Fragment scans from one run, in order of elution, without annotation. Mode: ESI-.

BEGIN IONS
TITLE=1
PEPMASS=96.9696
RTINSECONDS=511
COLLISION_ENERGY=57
78.9590 100
96.9696 12
END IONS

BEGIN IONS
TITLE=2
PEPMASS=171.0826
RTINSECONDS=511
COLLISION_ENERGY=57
61.9817 21
63.9624 100
73.0152 10
77.9766 69
79.9573 99
81.9711 17
103.0588 30
104.0652 35
114.0559 31
126.8807 21
171.0818 63
END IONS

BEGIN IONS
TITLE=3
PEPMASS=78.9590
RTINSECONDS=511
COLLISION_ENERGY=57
56.4849 1
78.9591 100
END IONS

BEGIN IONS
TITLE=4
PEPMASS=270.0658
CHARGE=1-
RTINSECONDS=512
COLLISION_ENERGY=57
78.9590 86
83.9912 6
96.9696 100
139.8379 5
211.2429 6
258.7573 6
END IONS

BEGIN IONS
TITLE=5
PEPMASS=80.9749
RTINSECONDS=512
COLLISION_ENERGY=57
50.3062 100
59.0747 71
65.4887 76
END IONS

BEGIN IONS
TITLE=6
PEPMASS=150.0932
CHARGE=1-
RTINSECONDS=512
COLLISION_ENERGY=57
76.0372 11
83.9935 7
87.0647 6
88.0706 8
106.1034 10
111.0537 9
112.0598 13
128.0545 7
130.0702 11
131.0539 8
131.0765 49
132.0604 20
132.0827 21
150.0932 100
END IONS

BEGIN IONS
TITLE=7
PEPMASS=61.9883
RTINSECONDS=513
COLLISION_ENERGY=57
61.9883 100
END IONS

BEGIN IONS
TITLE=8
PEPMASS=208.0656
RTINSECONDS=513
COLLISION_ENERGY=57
52.0573 37
113.8569 40
150.0933 100
172.0894 73
END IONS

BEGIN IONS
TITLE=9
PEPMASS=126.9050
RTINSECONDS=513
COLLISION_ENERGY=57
59.0166 1
82.9097 1
109.0410 1
126.9049 100
END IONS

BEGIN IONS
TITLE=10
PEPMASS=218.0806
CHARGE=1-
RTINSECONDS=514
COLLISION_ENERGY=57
76.0803 3
88.0706 3
131.0760 9
132.0608 4
132.0825 5
150.0932 100
END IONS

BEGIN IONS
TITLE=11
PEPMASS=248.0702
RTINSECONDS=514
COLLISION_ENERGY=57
78.9591 85
96.9696 100
100.0575 3
150.0928 5
END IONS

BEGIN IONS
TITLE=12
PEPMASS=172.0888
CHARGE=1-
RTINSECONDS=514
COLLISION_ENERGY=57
61.9815 21
63.9623 89
73.0155 15
77.9765 76
79.9574 91
81.9714 9
82.0046 4
104.0654 63
105.0722 7
154.0466 15
172.0888 100
END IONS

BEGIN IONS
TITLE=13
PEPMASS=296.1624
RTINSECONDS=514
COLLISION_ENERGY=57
145.0621 100
150.0932 89
189.0012 71
232.9914 31
END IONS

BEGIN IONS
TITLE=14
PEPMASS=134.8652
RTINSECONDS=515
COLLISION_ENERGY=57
72.9933 1
75.0087 7
90.0791 1
117.0079 1
134.8653 100
END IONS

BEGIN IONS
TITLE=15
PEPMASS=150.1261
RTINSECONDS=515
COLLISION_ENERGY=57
59.0359 7
60.0423 7
73.0152 6
74.0216 4
75.0309 7
76.0373 11
77.0436 3
85.0484 5
87.0642 16
88.0706 23
89.0436 4
89.0768 6
100.0371 3
101.0433 3
103.0813 5
106.1033 29
111.0533 11
112.0596 38
113.0658 20
127.0478 4
128.0544 14
129.0610 5
130.0701 29
131.0538 17
131.0763 100
132.0603 45
132.0825 51
133.0668 14
END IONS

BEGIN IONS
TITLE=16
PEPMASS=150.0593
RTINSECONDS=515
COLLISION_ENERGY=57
59.0360 8
60.0422 9
73.0154 7
75.0310 8
76.0373 13
85.0484 4
87.0643 16
88.0706 24
89.0439 4
89.0770 6
100.0373 4
100.0596 4
101.0437 4
103.0815 6
106.1033 27
109.0374 3
111.0533 13
112.0595 32
113.0658 19
127.0481 6
128.0544 15
129.0611 5
130.0700 28
131.0539 17
131.0763 100
132.0603 43
132.0826 52
133.0666 15
END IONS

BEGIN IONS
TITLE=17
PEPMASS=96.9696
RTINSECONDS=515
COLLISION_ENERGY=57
78.9590 100
96.9696 12
END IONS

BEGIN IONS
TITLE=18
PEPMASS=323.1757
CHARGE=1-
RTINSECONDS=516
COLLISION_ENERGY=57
64.0715 2
88.0706 2
112.0596 3
113.0656 2
128.0542 3
130.0699 4
131.0762 10
132.0602 4
132.0828 5
150.0931 100
217.8764 5
323.1755 22
END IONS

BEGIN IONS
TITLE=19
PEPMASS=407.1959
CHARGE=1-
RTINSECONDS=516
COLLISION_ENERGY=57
78.9590 3
112.0597 2
128.0541 2
131.0765 7
132.0604 3
132.0829 5
150.0932 100
216.9739 3
242.0791 2
END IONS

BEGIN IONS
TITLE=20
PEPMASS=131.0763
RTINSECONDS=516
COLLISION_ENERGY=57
58.8351 15
112.0595 20
131.0763 100
END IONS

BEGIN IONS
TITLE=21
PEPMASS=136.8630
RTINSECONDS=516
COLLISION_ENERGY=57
54.5357 2
88.1321 2
93.0348 2
104.9230 2
107.2486 2
136.8628 100
END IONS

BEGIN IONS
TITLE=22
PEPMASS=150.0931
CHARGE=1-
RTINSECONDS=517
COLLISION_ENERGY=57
59.0361 5
60.0422 3
73.0152 3
73.9988 1
74.0216 2
75.0309 4
76.0373 5
87.0644 8
88.0368 2
88.0707 9
89.0437 3
89.0768 3
101.0434 2
103.0812 3
106.1034 10
111.0532 6
112.0596 14
113.0657 9
114.0723 2
127.0482 2
128.0549 7
130.0699 13
131.0539 7
131.0764 46
132.0603 22
132.0826 23
133.0665 6
150.0931 100
END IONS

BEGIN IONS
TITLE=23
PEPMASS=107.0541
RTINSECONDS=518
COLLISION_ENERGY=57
68.8950 2
72.0095 3
73.0154 68
75.0310 100
90.0719 2
107.0541 47
END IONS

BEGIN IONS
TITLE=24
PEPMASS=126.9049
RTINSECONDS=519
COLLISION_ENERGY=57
126.8776 1
126.9049 100
126.9278 1
126.9373 1
END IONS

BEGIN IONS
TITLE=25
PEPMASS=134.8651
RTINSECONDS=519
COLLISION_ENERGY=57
75.0086 1
107.0040 1
115.0377 1
134.8653 100
END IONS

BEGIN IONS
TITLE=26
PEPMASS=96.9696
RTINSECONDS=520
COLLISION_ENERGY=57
78.9591 100
96.9696 12
END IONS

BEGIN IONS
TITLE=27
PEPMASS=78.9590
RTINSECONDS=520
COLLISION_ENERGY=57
62.9639 1
78.9590 100
END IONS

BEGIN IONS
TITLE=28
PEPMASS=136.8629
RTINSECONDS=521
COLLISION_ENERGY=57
64.0504 1
64.0927 1
78.9260 1
93.0345 2
136.8627 100
END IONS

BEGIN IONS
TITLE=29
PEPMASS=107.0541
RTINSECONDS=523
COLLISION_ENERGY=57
63.7555 10
73.0153 74
75.0311 100
79.5280 9
81.4570 8
96.4661 9
107.0540 55
END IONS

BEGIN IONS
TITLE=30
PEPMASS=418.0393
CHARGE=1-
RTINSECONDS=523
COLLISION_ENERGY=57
59.0834 26
110.0248 68
217.1156 100
230.0757 26
240.0516 48
256.9554 25
294.9182 24
302.0495 38
302.7008 43
396.7331 25
END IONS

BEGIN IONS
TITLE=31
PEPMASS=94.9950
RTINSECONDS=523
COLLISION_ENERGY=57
66.2778 13
94.9948 100
END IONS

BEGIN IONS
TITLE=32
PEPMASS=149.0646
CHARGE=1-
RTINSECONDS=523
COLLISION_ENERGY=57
105.0749 100
130.0476 28
131.0538 16
149.0646 31
END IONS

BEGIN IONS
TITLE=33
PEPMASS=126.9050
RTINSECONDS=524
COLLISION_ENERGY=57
104.9124 1
126.9049 100
END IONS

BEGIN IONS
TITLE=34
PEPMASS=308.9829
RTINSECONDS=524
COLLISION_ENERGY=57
51.5174 9
70.7401 9
94.9952 19
104.0013 12
138.9849 100
179.4333 11
216.2957 9
END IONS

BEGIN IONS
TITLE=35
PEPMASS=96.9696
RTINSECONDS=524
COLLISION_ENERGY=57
78.9590 100
96.9696 12
END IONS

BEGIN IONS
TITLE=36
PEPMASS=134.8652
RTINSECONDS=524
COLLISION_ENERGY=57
75.0087 2
84.0020 1
134.8653 100
END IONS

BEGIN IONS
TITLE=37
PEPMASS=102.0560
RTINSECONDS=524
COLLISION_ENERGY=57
63.1340 4
102.0561 100
END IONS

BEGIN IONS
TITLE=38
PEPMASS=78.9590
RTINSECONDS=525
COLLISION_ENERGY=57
62.9639 1
78.9590 100
END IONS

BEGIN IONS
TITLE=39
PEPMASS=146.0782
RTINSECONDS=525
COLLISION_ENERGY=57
102.0560 100
128.0353 38
END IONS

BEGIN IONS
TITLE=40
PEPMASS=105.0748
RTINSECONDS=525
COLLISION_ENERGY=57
57.9126 7
68.0506 7
82.9569 7
105.0747 100
END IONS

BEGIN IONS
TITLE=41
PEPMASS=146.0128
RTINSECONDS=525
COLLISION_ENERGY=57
102.0560 100
128.0353 38
END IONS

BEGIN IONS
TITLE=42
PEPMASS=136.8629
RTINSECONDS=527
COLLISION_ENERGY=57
78.9589 2
93.0343 3
109.0424 2
122.1301 2
136.8627 100
END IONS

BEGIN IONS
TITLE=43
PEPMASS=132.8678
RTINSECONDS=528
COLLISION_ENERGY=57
71.0138 30
72.9931 7
89.0243 4
115.0037 44
132.8678 100
END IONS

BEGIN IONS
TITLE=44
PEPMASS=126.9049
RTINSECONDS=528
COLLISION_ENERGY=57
83.9967 1
99.9891 1
104.9235 1
126.9049 100
END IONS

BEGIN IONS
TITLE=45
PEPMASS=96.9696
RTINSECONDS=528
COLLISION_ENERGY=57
78.9590 100
96.9696 13
END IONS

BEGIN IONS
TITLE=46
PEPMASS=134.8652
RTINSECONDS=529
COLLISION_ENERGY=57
75.0086 1
134.8653 100
END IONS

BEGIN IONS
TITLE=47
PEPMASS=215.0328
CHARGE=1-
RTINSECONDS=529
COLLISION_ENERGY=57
78.9589 73
81.1162 60
126.9250 62
215.0345 100
END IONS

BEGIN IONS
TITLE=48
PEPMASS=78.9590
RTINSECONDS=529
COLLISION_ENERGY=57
62.9642 1
78.9590 100
END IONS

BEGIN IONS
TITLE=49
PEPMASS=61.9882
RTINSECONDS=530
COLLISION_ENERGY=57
61.9882 100
END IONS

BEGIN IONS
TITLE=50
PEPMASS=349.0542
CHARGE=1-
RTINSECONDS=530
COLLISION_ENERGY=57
63.0441 28
78.9590 100
96.9694 77
127.8811 28
146.1823 29
168.9920 49
END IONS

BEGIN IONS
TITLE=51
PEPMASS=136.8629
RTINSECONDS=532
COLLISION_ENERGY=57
78.9589 2
92.9293 1
116.1572 1
136.8627 100
END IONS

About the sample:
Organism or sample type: Homo sapiens
Acquired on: Thermo Q Exactive HF hybrid Orbitrap
Sample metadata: treatment: mock infection (DMEM only); time: 4 days; strain: A549; material: A549 cells; genotype: Human
Title: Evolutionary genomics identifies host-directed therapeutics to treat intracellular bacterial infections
